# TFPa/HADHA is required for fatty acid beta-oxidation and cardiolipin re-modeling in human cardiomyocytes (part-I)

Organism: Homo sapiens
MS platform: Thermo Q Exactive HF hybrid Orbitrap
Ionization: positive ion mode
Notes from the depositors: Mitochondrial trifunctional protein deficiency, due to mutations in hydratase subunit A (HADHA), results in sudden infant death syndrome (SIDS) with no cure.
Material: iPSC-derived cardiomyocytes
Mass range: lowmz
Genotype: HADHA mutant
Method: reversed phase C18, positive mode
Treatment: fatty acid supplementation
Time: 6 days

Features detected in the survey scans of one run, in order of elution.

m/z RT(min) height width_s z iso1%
194.1487 12.75 5.7e4 9 - -
413.8851 12.75 5.3e4 2 - -
440.8687 12.75 5.1e4 6 - -
548.8277 12.75 5.1e4 4 - -
342.8688 12.76 1.3e5 4 - -
213.2285 12.76 1.1e5 3 - -
231.1428 12.76 8.7e4 5 - -
156.0421 12.76 8.2e4 4 - -
290.8663 12.76 7.5e4 8 - -
140.0682 12.76 2.2e5 9 - -
410.8562 12.76 1.5e5 4 - -
412.8528 12.76 1.0e5 3 - -
480.8405 12.76 9.4e4 3 - -
274.8813 12.76 8.8e4 4 - -
400.8273 12.76 6.9e4 3 - -
210.3159 12.77 1.2e5 3 - -
206.8940 12.77 1.1e5 5 - -
546.8310 12.77 1.0e5 3 - -
295.9564 12.77 8.8e4 4 - -
196.1557 12.77 7.9e4 5 - -
155.0028 12.77 7.0e4 2 - -
430.8400 12.79 6.5e4 3 - -
246.9449 12.79 6.3e4 5 - -
238.9070 12.79 8.3e4 4 - -
374.8821 12.79 8.2e4 3 - -
156.9484 12.80 6.4e4 3 - -
362.8531 12.80 6.0e4 6 - -
214.1454 12.81 1.6e5 16 - -
304.8944 12.81 1.4e5 8 - -
294.8656 12.81 9.3e4 7 - -
214.1195 12.81 8.6e4 6 - -
448.3502 12.81 6.3e4 7 - -
442.8699 12.81 6.3e4 5 - -
306.8946 12.82 9.9e4 6 - -
414.8682 12.82 8.5e4 7 - -
196.1838 12.82 8.1e4 6 - -
296.8651 12.82 8.0e4 7 - -
298.8619 12.82 6.5e4 4 - -
466.8849 12.82 5.5e4 5 - -
214.0706 12.83 1.8e5 6 - -
356.9094 12.84 1.6e5 12 - -
214.9561 12.84 6.6e4 3 - -
198.1767 12.85 2.3e5 16 - -
172.1525 12.86 6.6e4 2 - -
155.1067 12.86 5.0e4 3 - -
262.8879 12.87 5.3e4 8 - -
214.0671 12.89 7.4e4 5 - -
418.8798 12.89 6.3e4 5 - -
214.0606 12.90 6.4e4 8 - -
202.8741 12.93 5.1e4 8 - -
